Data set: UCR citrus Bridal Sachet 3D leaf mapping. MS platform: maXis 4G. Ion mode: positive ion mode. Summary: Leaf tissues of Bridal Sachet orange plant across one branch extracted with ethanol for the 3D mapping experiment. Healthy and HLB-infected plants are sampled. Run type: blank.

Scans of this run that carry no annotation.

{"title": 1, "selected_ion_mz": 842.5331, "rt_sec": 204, "productMz": [103.0710, 133.0873, 147.0975, 159.1003, 263.0453, 301.0509, 309.0981, 340.8762, 361.2400, 387.1144, 423.0812, 493.2946, 497.1457, 631.2329, 686.5354, 703.8387, 746.2288, 806.2253, 825.5090, 833.8511, 839.3227, 842.5262], "rel": [11, 8, 9, 7, 7, 6, 10, 8, 6, 6, 6, 11, 7, 7, 7, 10, 7, 8, 18, 8, 8, 100]}

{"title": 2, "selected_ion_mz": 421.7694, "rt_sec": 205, "productMz": [87.0509, 89.0585, 103.0720, 133.0846, 147.1017, 168.1039, 173.1024, 177.1101, 184.1198, 188.1013, 195.1033, 199.1227, 206.1093, 221.1341, 225.0282, 240.1667, 307.1391, 309.1924, 311.1093, 347.0976, 353.2395, 419.2659], "rel": [13, 100, 14, 29, 65, 32, 18, 32, 18, 27, 33, 22, 13, 16, 16, 13, 16, 16, 25, 19, 14, 34]}

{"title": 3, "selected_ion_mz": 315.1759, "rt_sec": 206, "productMz": [121.1009, 123.1150, 143.0938, 149.0554, 151.0334, 159.1127, 177.0580, 177.1268, 191.0237, 194.0738, 212.0586, 223.0055, 229.0701, 239.0523, 256.0024, 267.0641, 269.0415, 279.0993, 291.0533, 297.0514, 313.1626, 315.1746], "rel": [2, 2, 3, 2, 2, 2, 2, 2, 2, 2, 2, 2, 2, 2, 2, 2, 2, 3, 2, 2, 11, 100]}

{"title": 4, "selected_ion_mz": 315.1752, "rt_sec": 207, "productMz": [84.0813, 128.0446, 150.0588, 160.1181, 169.1241, 171.1250, 193.1357, 205.0355, 208.1436, 216.1233, 219.0171, 243.0613, 255.1138, 255.1560, 261.0796, 269.0860, 278.1558, 294.7054, 295.2596, 313.1528, 313.1917, 315.1754], "rel": [2, 2, 2, 2, 1, 2, 3, 2, 2, 3, 3, 2, 2, 3, 3, 1, 1, 1, 1, 10, 2, 100]}

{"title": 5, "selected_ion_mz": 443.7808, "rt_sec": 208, "productMz": [89.0578, 103.0731, 133.0840, 146.0776, 147.1004, 151.0863, 155.0999, 159.0993, 173.0956, 177.1101, 178.1125, 191.1299, 220.1268, 221.1378, 232.1219, 240.0934, 265.1676, 334.7282, 378.1739, 441.0858, 441.1681, 443.7846], "rel": [70, 52, 100, 13, 47, 14, 14, 12, 19, 72, 13, 11, 11, 34, 21, 11, 13, 10, 10, 16, 9, 17]}

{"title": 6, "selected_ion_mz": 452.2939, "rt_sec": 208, "productMz": [103.0720, 133.0846, 143.0804, 147.0716, 147.0994, 155.0991, 162.1043, 166.0907, 168.1036, 177.1115, 195.1100, 199.1235, 206.1313, 233.0301, 239.1352, 265.1678, 270.1928, 296.1825, 323.1352, 444.2906, 446.2538, 450.1379], "rel": [43, 100, 13, 16, 20, 22, 18, 15, 13, 30, 17, 25, 14, 13, 40, 24, 18, 14, 25, 29, 17, 16]}

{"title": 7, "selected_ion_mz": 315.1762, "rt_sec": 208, "productMz": [147.0394, 149.0087, 149.0559, 154.1173, 155.0807, 167.1040, 199.1086, 202.1037, 221.1102, 253.1249, 255.1547, 277.1041, 300.1381, 312.1202, 313.1623, 315.1764], "rel": [4, 3, 3, 3, 3, 6, 2, 3, 2, 3, 3, 4, 3, 2, 19, 100]}

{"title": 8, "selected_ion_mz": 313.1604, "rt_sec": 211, "productMz": [81.0687, 96.0855, 101.0552, 121.0999, 143.0870, 149.0555, 215.0730, 219.0304, 232.1322, 253.1422, 260.9531, 266.9188, 268.0949, 271.0398, 280.9223, 286.8978, 293.1229, 294.0270, 303.3180, 311.2139, 311.2509, 313.1597], "rel": [4, 4, 5, 6, 8, 4, 5, 6, 7, 4, 7, 5, 5, 6, 5, 5, 5, 5, 5, 4, 5, 100]}

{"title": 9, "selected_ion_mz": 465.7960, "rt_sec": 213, "productMz": [87.0486, 89.0582, 91.0655, 103.0744, 133.0834, 147.1017, 148.1097, 177.1147, 195.1033, 199.1226, 220.1231, 221.1371, 222.1418, 239.1308, 243.1514, 248.1651, 265.1665, 271.1705, 320.0325, 443.2207, 445.2767, 463.2815], "rel": [14, 55, 17, 88, 100, 97, 15, 29, 14, 26, 17, 43, 15, 15, 27, 14, 18, 14, 14, 15, 18, 42]}

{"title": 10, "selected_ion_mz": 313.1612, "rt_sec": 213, "productMz": [130.0772, 183.0757, 201.0751, 240.0424, 256.0944, 261.0256, 270.9946, 296.0544, 313.1599], "rel": [3, 6, 7, 4, 4, 3, 8, 6, 100]}

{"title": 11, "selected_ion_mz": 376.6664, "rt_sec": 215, "productMz": [105.0336, 143.0867, 144.0227, 175.1446, 187.1450, 212.0404, 226.0063, 229.1366, 231.1113, 239.9821, 249.0954, 264.1506, 265.0181, 271.0666, 281.0254, 285.1255, 323.0249, 342.6744, 354.6532, 355.1615, 362.6628, 376.6668], "rel": [10, 15, 14, 9, 11, 13, 17, 12, 15, 8, 11, 14, 22, 10, 10, 10, 11, 16, 38, 16, 21, 100]}

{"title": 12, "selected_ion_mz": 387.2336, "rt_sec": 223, "productMz": [117.0916, 157.0993, 175.0608, 177.0540, 208.0688, 213.1484, 214.1455, 225.0439, 235.1795, 237.0815, 244.9970, 247.0820, 255.1526, 274.1641, 288.0959, 291.1434, 321.0701, 331.2076, 370.2707, 371.2521, 385.2138, 387.2351], "rel": [2, 1, 1, 2, 2, 2, 1, 2, 1, 2, 1, 1, 1, 1, 1, 1, 1, 1, 1, 1, 1, 100]}

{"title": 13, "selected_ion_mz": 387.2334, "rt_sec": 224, "productMz": [120.0789, 137.1240, 158.9616, 158.9923, 175.9611, 178.9584, 196.9878, 230.9632, 250.8546, 271.1475, 273.0859, 283.0179, 316.0560, 331.9914, 341.0959, 341.1284, 368.0724, 368.9321, 385.2225, 387.2331], "rel": [1, 1, 2, 2, 4, 2, 1, 1, 1, 1, 2, 1, 1, 1, 2, 1, 3, 1, 2, 100]}

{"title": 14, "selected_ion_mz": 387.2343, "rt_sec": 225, "productMz": [123.1140, 127.0465, 146.0493, 173.1313, 185.1157, 189.0038, 201.0521, 225.0424, 269.1368, 285.0949, 294.1780, 310.0911, 312.8842, 341.1209, 348.1535, 358.2021, 369.2135, 385.2098, 387.2333], "rel": [2, 2, 2, 1, 1, 2, 2, 2, 2, 1, 2, 2, 1, 1, 1, 2, 1, 2, 100]}

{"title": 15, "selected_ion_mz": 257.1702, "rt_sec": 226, "productMz": [123.1149, 135.0044, 153.1225, 167.0361, 171.1240, 180.1466, 190.9607, 193.0053, 203.1500, 216.9578, 223.0525, 223.1802, 225.1113, 234.0093, 246.1323, 252.9504, 255.1557, 257.1704], "rel": [3, 3, 2, 4, 3, 3, 3, 2, 4, 3, 2, 3, 4, 3, 2, 3, 7, 100]}

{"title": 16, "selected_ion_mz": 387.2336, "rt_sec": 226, "productMz": [149.0277, 175.1009, 223.0516, 246.9803, 275.1914, 280.9697, 283.1694, 286.9831, 305.1172, 314.0625, 328.1124, 334.8679, 349.2573, 351.2444, 367.2413, 377.1386, 384.3360, 385.2180, 385.2589, 387.2338], "rel": [4, 3, 3, 3, 2, 3, 3, 3, 4, 3, 5, 3, 2, 3, 5, 4, 2, 10, 4, 100]}

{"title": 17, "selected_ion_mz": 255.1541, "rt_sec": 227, "productMz": [151.0942, 168.9924, 169.1476, 175.1654, 183.9109, 184.0674, 209.1620, 220.1037, 255.1561], "rel": [7, 4, 5, 4, 7, 10, 5, 9, 100]}

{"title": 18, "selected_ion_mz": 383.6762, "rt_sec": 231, "productMz": [142.0151, 145.0279, 151.1251, 179.0284, 192.0148, 196.0670, 198.0942, 204.0764, 213.1452, 233.1812, 238.1091, 295.8751, 310.1195, 314.1516, 315.1340, 333.0288, 360.6741, 367.2680, 368.6713, 374.6691, 375.1687, 383.6747], "rel": [5, 6, 4, 5, 5, 4, 5, 7, 14, 6, 5, 6, 5, 5, 5, 4, 5, 5, 9, 8, 9, 100]}

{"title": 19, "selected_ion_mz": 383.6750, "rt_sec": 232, "productMz": [115.0764, 117.0865, 170.0552, 175.1346, 193.0884, 194.0601, 203.0954, 207.0520, 212.1218, 231.0735, 265.1256, 279.1357, 288.1511, 325.1509, 326.1622, 354.6770, 361.1695, 365.6697, 368.6762, 374.6695, 375.1687, 383.6721], "rel": [2, 3, 3, 2, 2, 2, 2, 2, 2, 2, 2, 2, 2, 2, 2, 4, 2, 2, 9, 14, 4, 100]}

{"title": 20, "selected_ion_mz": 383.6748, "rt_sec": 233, "productMz": [87.0566, 130.0890, 210.0146, 213.1027, 222.1177, 228.0694, 247.7994, 266.9196, 268.0313, 294.1223, 299.1370, 323.0329, 326.1587, 334.1535, 360.6762, 368.6682, 369.1684, 369.6730, 374.6722, 375.1667, 375.6635, 383.6738], "rel": [2, 3, 2, 3, 3, 3, 2, 2, 2, 2, 2, 3, 3, 3, 9, 4, 4, 3, 13, 5, 2, 100]}

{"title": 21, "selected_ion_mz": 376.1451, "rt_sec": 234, "productMz": [87.0720, 90.0705, 113.0902, 130.0674, 206.1284, 227.0858, 239.0538, 255.1253, 276.1295, 284.1237, 293.1326, 298.1176, 299.0550, 305.1007, 307.1205, 330.1731, 336.9936, 340.1341, 350.1191, 358.1327, 362.1511, 376.1451], "rel": [4, 5, 3, 10, 4, 4, 3, 5, 3, 5, 4, 9, 3, 5, 3, 4, 3, 6, 4, 4, 7, 100]}

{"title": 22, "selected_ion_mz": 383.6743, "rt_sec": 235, "productMz": [84.0862, 97.1023, 130.0625, 137.0610, 173.1158, 201.9330, 205.0559, 237.0905, 266.8812, 308.1532, 326.1337, 348.1060, 354.6702, 360.6729, 368.6729, 369.1772, 374.6647, 375.1628, 375.6750, 376.6897, 381.1489, 383.6722], "rel": [6, 7, 10, 10, 9, 9, 8, 6, 9, 6, 8, 6, 6, 11, 9, 15, 32, 6, 8, 8, 7, 100]}

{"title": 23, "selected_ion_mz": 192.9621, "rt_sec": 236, "productMz": [114.9988, 122.9511, 123.9645, 126.9873, 135.0412, 140.9988, 147.0305, 147.9744, 148.9688, 151.0166, 169.9747, 172.9658, 173.9332, 173.9561, 174.9496, 175.0248, 175.9513, 178.0540, 192.9628], "rel": [5, 7, 8, 8, 12, 8, 14, 11, 13, 7, 14, 12, 9, 17, 75, 9, 13, 9, 100]}

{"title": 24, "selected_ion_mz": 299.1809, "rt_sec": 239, "productMz": [134.0690, 172.0683, 174.9499, 179.0072, 247.0900, 270.9568, 279.0700, 283.1461, 299.1794], "rel": [11, 13, 5, 7, 7, 15, 11, 9, 100]}

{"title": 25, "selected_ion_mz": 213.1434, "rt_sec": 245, "productMz": [133.0788, 162.9721, 168.1097, 181.0042, 195.1115, 195.1343, 211.1306, 213.1450], "rel": [6, 12, 7, 7, 7, 5, 7, 100]}

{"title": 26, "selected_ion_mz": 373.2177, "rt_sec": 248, "productMz": [177.1129, 185.1307, 196.0375, 202.1018, 208.0189, 227.1122, 236.0417, 248.9447, 261.0220, 261.1304, 263.1926, 275.0313, 286.9875, 287.0807, 287.1132, 302.9666, 317.1716, 318.9493, 325.1193, 359.2430, 360.8745, 373.2174], "rel": [7, 7, 9, 4, 7, 6, 7, 7, 8, 6, 7, 7, 7, 8, 5, 5, 5, 3, 8, 5, 5, 100]}

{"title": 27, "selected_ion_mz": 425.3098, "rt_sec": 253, "productMz": [99.0771, 117.0884, 175.1311, 211.0566, 211.1385, 233.1321, 233.1746, 234.1811, 239.1125, 252.1792, 258.0296, 277.9991, 296.9787, 304.9629, 309.2253, 324.0976, 327.1393, 330.0783, 349.2538, 353.1173, 409.3055, 423.2282], "rel": [11, 100, 65, 8, 9, 14, 50, 10, 13, 9, 9, 8, 10, 8, 7, 13, 7, 8, 11, 12, 7, 19]}

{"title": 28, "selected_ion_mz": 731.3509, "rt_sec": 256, "productMz": [109.0247, 207.0684, 221.0716, 270.1786, 274.1242, 287.1048, 289.0949, 299.2102, 300.1456, 303.1683, 321.0763, 325.0610, 345.0686, 367.0852, 389.2868, 411.1250, 560.2219, 568.9929, 569.2960, 637.2669, 728.3166, 731.3484], "rel": [5, 5, 8, 5, 5, 4, 4, 7, 4, 5, 6, 8, 5, 5, 4, 6, 4, 5, 5, 4, 5, 100]}

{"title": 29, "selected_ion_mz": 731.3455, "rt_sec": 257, "productMz": [173.0126, 204.1729, 207.0619, 267.1863, 269.1708, 347.0686, 368.8981, 386.7539, 415.2062, 457.2154, 487.2072, 511.9689, 569.2849, 570.2125, 615.2881, 621.5982, 648.5119, 686.2679, 711.8538, 712.3603, 729.2812, 731.3408], "rel": [12, 9, 17, 10, 13, 13, 11, 9, 11, 11, 14, 10, 14, 9, 14, 9, 13, 11, 9, 9, 12, 100]}

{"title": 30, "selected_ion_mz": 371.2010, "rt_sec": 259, "productMz": [149.0024, 163.0324, 169.1252, 173.0359, 191.0203, 193.1137, 195.0723, 232.9973, 258.1663, 270.9406, 311.8699, 314.9625, 326.0128, 358.1253, 369.1826, 371.2018], "rel": [11, 11, 7, 12, 8, 11, 13, 9, 8, 12, 11, 10, 6, 13, 26, 100]}

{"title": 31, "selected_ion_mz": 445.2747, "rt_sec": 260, "productMz": [117.0864, 126.0432, 174.0071, 213.1274, 252.1981, 276.1141, 281.8354, 317.1192, 333.6769, 341.2220, 347.0568, 365.9396, 367.0896, 375.4137, 389.2547, 419.1278, 425.0349, 425.2963, 442.3224, 443.2093, 443.2608, 445.2770], "rel": [1, 3, 2, 1, 2, 2, 3, 2, 2, 2, 1, 2, 1, 3, 1, 1, 1, 2, 2, 2, 10, 100]}

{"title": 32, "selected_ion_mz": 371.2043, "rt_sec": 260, "productMz": [95.0882, 121.0634, 133.0922, 161.1243, 195.9460, 219.0404, 219.8679, 244.9984, 254.9054, 270.0739, 278.9666, 293.0950, 294.9792, 305.1098, 314.0762, 317.2315, 325.1266, 330.1299, 333.0750, 352.1841, 357.0599, 371.2021], "rel": [8, 5, 5, 7, 6, 5, 4, 6, 7, 8, 5, 5, 5, 5, 4, 4, 5, 5, 5, 5, 5, 100]}

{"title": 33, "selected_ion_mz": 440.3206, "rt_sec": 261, "productMz": [115.0716, 117.0896, 118.0930, 131.0747, 173.1156, 175.1304, 176.1353, 231.1650, 233.1744, 266.9701, 289.2027, 290.2002, 346.0259, 346.0650, 347.2426, 348.2610, 376.9921, 405.2732, 416.8355, 423.2889, 425.3111, 440.3244], "rel": [63, 88, 11, 16, 22, 48, 9, 14, 10, 11, 13, 10, 11, 11, 32, 15, 11, 22, 16, 25, 20, 100]}

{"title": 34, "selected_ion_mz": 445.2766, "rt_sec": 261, "productMz": [117.0855, 125.0930, 176.1352, 177.0103, 177.1099, 183.0677, 213.1375, 225.1060, 233.1812, 278.0673, 334.1868, 343.1483, 346.0572, 361.1453, 368.2721, 388.3883, 389.2649, 397.8910, 426.6749, 427.3297, 443.2699, 445.2767], "rel": [2, 2, 2, 2, 1, 2, 2, 2, 2, 2, 2, 1, 5, 2, 2, 2, 2, 2, 2, 2, 5, 100]}

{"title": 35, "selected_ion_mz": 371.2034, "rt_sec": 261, "productMz": [147.0023, 158.9884, 159.0415, 202.1025, 207.1396, 237.1437, 250.1491, 252.9055, 287.1240, 297.1468, 301.1286, 317.1072, 352.2167, 355.0706, 369.1947, 371.2008], "rel": [9, 11, 8, 6, 7, 12, 7, 6, 6, 9, 5, 12, 8, 6, 8, 100]}

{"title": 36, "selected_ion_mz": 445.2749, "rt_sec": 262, "productMz": [85.0232, 90.9765, 103.0713, 115.0721, 118.0917, 177.1063, 193.1446, 202.0811, 216.1152, 234.0334, 276.1531, 281.9482, 283.0576, 291.1772, 306.9921, 403.0993, 408.1577, 426.3217, 442.3261, 443.2564, 443.7255, 445.2760], "rel": [1, 1, 1, 1, 1, 1, 1, 1, 1, 1, 1, 1, 1, 1, 1, 1, 1, 1, 1, 3, 1, 100]}

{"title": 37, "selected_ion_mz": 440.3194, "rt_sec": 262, "productMz": [99.0769, 101.1005, 115.0730, 117.0893, 133.0853, 143.0035, 173.1180, 175.1286, 224.0861, 232.1580, 233.1738, 251.0997, 291.2042, 346.0568, 353.2248, 370.1873, 394.9383, 405.2827, 423.2806, 425.3097, 437.6793, 440.3203], "rel": [11, 9, 51, 100, 18, 9, 29, 42, 10, 11, 15, 10, 10, 9, 9, 9, 10, 9, 14, 28, 10, 71]}

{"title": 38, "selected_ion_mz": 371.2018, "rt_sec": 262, "productMz": [190.0443, 207.1359, 227.0338, 239.1376, 246.1507, 284.9887, 292.1227, 292.2319, 301.0689, 302.0402, 303.2007, 325.1291, 330.0487, 369.2120, 371.2032], "rel": [9, 8, 7, 9, 7, 15, 10, 5, 10, 5, 5, 12, 6, 6, 100]}

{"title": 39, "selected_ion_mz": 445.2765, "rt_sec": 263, "productMz": [115.0379, 117.0890, 148.0916, 164.9566, 175.1339, 177.1242, 209.1531, 234.1667, 283.1961, 285.1591, 302.1101, 307.1286, 317.1664, 329.1468, 335.0565, 357.1641, 359.0166, 365.4212, 369.9958, 393.3683, 422.1979, 445.2750], "rel": [2, 2, 2, 1, 2, 1, 1, 2, 2, 1, 1, 1, 1, 2, 2, 2, 1, 1, 1, 1, 1, 100]}

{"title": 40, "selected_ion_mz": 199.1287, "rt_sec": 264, "productMz": [81.0301, 99.0324, 108.0865, 109.0976, 111.0404, 127.0374, 139.0685, 141.0885, 161.1160, 169.0816, 174.9677, 177.0009, 181.1601, 183.1507, 185.1482, 192.9747, 199.1270], "rel": [100, 7, 10, 7, 50, 10, 18, 4, 9, 20, 9, 8, 6, 8, 9, 12, 29]}

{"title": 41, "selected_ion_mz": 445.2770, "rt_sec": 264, "productMz": [90.9761, 139.0700, 175.1302, 226.9586, 233.9593, 327.0898, 333.0202, 349.8599, 352.1075, 363.1262, 411.0988, 425.3121, 426.2870, 426.3185, 436.2151, 443.2565, 445.2770], "rel": [3, 3, 4, 3, 3, 4, 2, 2, 3, 4, 4, 2, 3, 3, 4, 3, 100]}

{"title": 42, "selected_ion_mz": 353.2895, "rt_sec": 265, "productMz": [84.8717, 85.0644, 86.0647, 103.0744, 121.0841, 133.1061, 157.0459, 159.0641, 159.1416, 161.0054, 177.0065, 177.1463, 210.9523, 213.9873, 220.9329, 221.0701, 235.0524, 241.0544, 257.1190, 282.9524, 301.0155, 305.0064], "rel": [7, 100, 5, 8, 31, 6, 7, 6, 10, 9, 7, 60, 6, 6, 8, 15, 8, 12, 8, 8, 7, 8]}

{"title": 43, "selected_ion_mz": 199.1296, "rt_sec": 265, "productMz": [81.0299, 81.0726, 99.0404, 111.0402, 138.9943, 139.0731, 141.0752, 149.0087, 156.9834, 183.0657, 183.1811], "rel": [100, 9, 11, 35, 15, 59, 6, 7, 7, 7, 7]}

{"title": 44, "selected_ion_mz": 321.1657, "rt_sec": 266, "productMz": [118.9897, 137.0734, 202.0969, 207.0857, 230.9850, 231.9082, 243.1177, 283.9200, 295.9977, 299.9811, 313.0866, 314.7029, 319.1355, 319.1810, 321.1656], "rel": [7, 6, 7, 3, 7, 7, 10, 7, 5, 8, 5, 7, 11, 5, 100]}

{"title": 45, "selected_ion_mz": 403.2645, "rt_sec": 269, "productMz": [117.0879, 145.0338, 199.0262, 203.0013, 206.9840, 227.1323, 229.0422, 238.0804, 250.9363, 268.9872, 281.1375, 285.0156, 298.9025, 301.1288, 327.0244, 356.9601, 384.2883, 400.8354, 401.1842, 401.2528, 403.2649], "rel": [2, 4, 2, 1, 2, 2, 1, 2, 2, 2, 4, 2, 1, 2, 2, 1, 2, 1, 1, 10, 100]}

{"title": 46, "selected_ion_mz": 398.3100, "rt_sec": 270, "productMz": [87.0787, 91.0554, 101.0909, 117.0874, 134.0099, 135.1018, 175.1274, 199.1376, 223.0921, 233.1723, 265.1997, 291.2181, 305.2242, 311.9977, 345.0073, 361.2479, 378.1787, 381.2888, 382.0468, 396.1098, 396.6667, 398.3106], "rel": [9, 8, 12, 26, 9, 10, 45, 12, 33, 10, 19, 21, 9, 11, 13, 12, 11, 100, 14, 36, 9, 13]}

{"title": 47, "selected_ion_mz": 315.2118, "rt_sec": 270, "productMz": [79.0514, 130.9992, 149.0070, 165.1280, 167.1795, 173.1134, 179.0753, 195.0219, 199.1338, 202.1008, 231.0479, 250.9688, 266.1726, 268.9171, 275.1409, 283.9170, 286.8961, 292.9607, 311.1286, 313.1950, 315.2087], "rel": [3, 5, 4, 2, 5, 3, 6, 7, 4, 8, 5, 3, 2, 3, 3, 4, 3, 4, 3, 4, 100]}

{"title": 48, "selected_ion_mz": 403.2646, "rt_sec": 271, "productMz": [124.1183, 133.0848, 148.0447, 164.0453, 175.1196, 177.0609, 189.0512, 223.0932, 247.1293, 253.7499, 259.9113, 279.0435, 301.1564, 308.9937, 313.1905, 315.0187, 338.1010, 353.9628, 359.8712, 389.1318, 401.2498, 403.2672], "rel": [2, 3, 3, 3, 2, 3, 2, 3, 3, 2, 2, 2, 3, 3, 4, 2, 2, 2, 2, 3, 14, 100]}

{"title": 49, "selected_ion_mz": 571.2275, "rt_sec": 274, "productMz": [85.0266, 91.0570, 97.0284, 117.0668, 131.0862, 145.0470, 147.0511, 147.1209, 159.1160, 160.1209, 175.1350, 177.1162, 203.0482, 207.1243, 221.0363, 231.1171, 286.1383, 305.1618, 323.1736, 324.1834, 569.2838, 571.2262], "rel": [4, 3, 5, 25, 4, 7, 14, 4, 50, 9, 5, 4, 3, 4, 3, 3, 5, 7, 62, 10, 11, 100]}

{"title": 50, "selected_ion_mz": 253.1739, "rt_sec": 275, "productMz": [87.0788, 101.0982, 157.0746, 166.0551, 192.9918, 243.8432, 244.0069, 253.1772], "rel": [5, 6, 5, 5, 6, 7, 5, 100]}

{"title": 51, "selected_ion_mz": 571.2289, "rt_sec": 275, "productMz": [117.0667, 119.0897, 127.0396, 147.0533, 152.9943, 159.1141, 160.1168, 161.1224, 177.1223, 231.0497, 323.1735, 324.1774, 389.1610, 409.0580, 436.1700, 465.4977, 475.6733, 476.5505, 526.5042, 527.2209, 569.2895, 571.2261], "rel": [4, 2, 3, 3, 2, 20, 2, 2, 3, 2, 23, 5, 4, 2, 2, 2, 2, 2, 6, 3, 17, 100]}

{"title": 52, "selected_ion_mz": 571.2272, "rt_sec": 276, "productMz": [117.0685, 131.0811, 149.0503, 159.1113, 202.1172, 203.1032, 229.1398, 234.1242, 289.2456, 321.0402, 323.1700, 324.1819, 331.2040, 333.0221, 395.4767, 419.2995, 427.1136, 525.4280, 526.5068, 569.2601, 569.2919, 571.2245], "rel": [7, 13, 9, 35, 9, 9, 12, 9, 12, 10, 38, 11, 7, 8, 11, 11, 8, 8, 18, 21, 73, 100]}

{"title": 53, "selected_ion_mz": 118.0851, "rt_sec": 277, "productMz": [94.9413, 113.5213, 115.5027, 118.0859], "rel": [19, 16, 16, 100]}

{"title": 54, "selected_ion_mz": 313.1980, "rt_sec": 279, "productMz": [123.0438, 123.1197, 149.0599, 178.9663, 182.1123, 183.1078, 185.0395, 202.1032, 216.1301, 225.0346, 226.9425, 237.1015, 239.0290, 247.0680, 266.9147, 276.1824, 279.1826, 285.9726, 289.1288, 290.0182, 293.1290, 313.1982], "rel": [2, 2, 2, 2, 2, 3, 2, 2, 3, 2, 2, 2, 3, 2, 3, 2, 3, 3, 2, 2, 3, 100]}

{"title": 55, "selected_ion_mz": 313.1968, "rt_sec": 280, "productMz": [100.0784, 131.0457, 133.0226, 143.0964, 149.0103, 158.9981, 166.9805, 183.1002, 194.9885, 208.0824, 221.1111, 229.0722, 232.9328, 248.8987, 258.0246, 270.0114, 277.1351, 282.1481, 284.9041, 310.0350, 311.1891, 313.1975], "rel": [2, 2, 2, 2, 1, 2, 2, 8, 2, 2, 2, 2, 2, 1, 2, 1, 1, 2, 2, 1, 3, 100]}

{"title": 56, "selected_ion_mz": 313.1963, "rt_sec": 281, "productMz": [111.1231, 123.1137, 130.9974, 149.0570, 151.0745, 166.0861, 199.0951, 213.1069, 218.1620, 223.1387, 271.1135, 278.2106, 282.0721, 288.9941, 289.0375, 295.2232, 311.1836, 313.1967], "rel": [1, 2, 1, 1, 2, 2, 2, 2, 1, 1, 2, 1, 2, 2, 2, 1, 1, 100]}

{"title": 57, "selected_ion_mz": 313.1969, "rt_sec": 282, "productMz": [119.0474, 133.1045, 136.0154, 145.0478, 169.1191, 182.0049, 183.0960, 213.0329, 219.0166, 220.1252, 221.1495, 224.1785, 238.9413, 247.1181, 254.0583, 257.0490, 259.0142, 282.0429, 285.0364, 291.7943, 311.2214, 313.1982], "rel": [11, 14, 9, 7, 7, 10, 22, 11, 7, 8, 8, 17, 8, 8, 19, 9, 13, 16, 8, 7, 8, 100]}

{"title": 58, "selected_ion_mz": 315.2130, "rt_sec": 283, "productMz": [141.1236, 150.9965, 159.1258, 184.1041, 219.1718, 222.9807, 227.0184, 245.1465, 251.0784, 254.0552, 255.0609, 256.0627, 257.0463, 270.9840, 272.0645, 282.0462, 283.0651, 284.6862, 297.0734, 300.0763, 313.1983, 315.2125], "rel": [7, 14, 10, 15, 9, 7, 11, 7, 11, 25, 16, 10, 11, 11, 13, 39, 10, 21, 10, 33, 39, 100]}

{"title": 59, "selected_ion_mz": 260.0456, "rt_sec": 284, "productMz": [150.9721, 167.0530, 186.0269, 187.0208, 191.0152, 195.0351, 196.0267, 207.0310, 208.0289, 209.0328, 210.0126, 223.0632, 224.0615, 225.0421, 226.0411, 227.0381, 228.0375, 229.0166, 241.0174, 243.0120, 252.0344, 260.0448], "rel": [6, 10, 33, 18, 7, 47, 17, 12, 11, 8, 15, 38, 91, 100, 68, 33, 9, 7, 14, 6, 8, 61]}

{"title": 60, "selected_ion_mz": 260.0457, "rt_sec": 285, "productMz": [75.0265, 158.0210, 167.0278, 186.0281, 187.0282, 195.0316, 196.0287, 197.0099, 207.0324, 208.0354, 209.0093, 223.0086, 223.0621, 224.0609, 224.9919, 225.0422, 226.0406, 227.0340, 228.0359, 232.0417, 252.0293, 260.0482], "rel": [4, 6, 6, 44, 5, 52, 9, 7, 5, 7, 12, 4, 53, 100, 5, 97, 50, 34, 7, 6, 15, 84]}

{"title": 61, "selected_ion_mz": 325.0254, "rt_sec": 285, "productMz": [114.9518, 133.0841, 137.0755, 148.9909, 167.0008, 168.9839, 185.0123, 206.9916, 223.0605, 225.0175, 243.0176, 280.9869, 284.0198, 289.1982, 297.0340, 299.0086, 300.9850, 305.0296, 315.0429, 316.0415, 317.0262, 325.0219], "rel": [5, 5, 6, 5, 6, 7, 5, 6, 5, 5, 7, 8, 6, 6, 21, 10, 7, 7, 100, 18, 34, 13]}

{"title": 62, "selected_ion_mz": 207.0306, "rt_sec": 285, "productMz": [115.1095, 131.0026, 135.0277, 136.9960, 157.0266, 158.0025, 164.9842, 167.0370, 168.0135, 169.0302, 173.0289, 178.9603, 182.9605, 186.0347, 190.9998, 192.0023, 194.9875, 197.0500, 198.9635, 207.0317], "rel": [24, 19, 23, 16, 34, 31, 19, 27, 23, 34, 31, 21, 21, 30, 45, 25, 38, 21, 21, 100]}

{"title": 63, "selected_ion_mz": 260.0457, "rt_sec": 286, "productMz": [158.0185, 167.0289, 186.0291, 187.0279, 191.0038, 195.0309, 196.0303, 205.0022, 209.0110, 210.0081, 211.0076, 223.0610, 224.0618, 224.9955, 225.0409, 226.0418, 227.0405, 228.0212, 228.0426, 229.0221, 242.9962, 260.0487], "rel": [5, 7, 15, 10, 6, 38, 6, 6, 10, 5, 5, 58, 67, 6, 100, 47, 27, 5, 5, 6, 6, 45]}
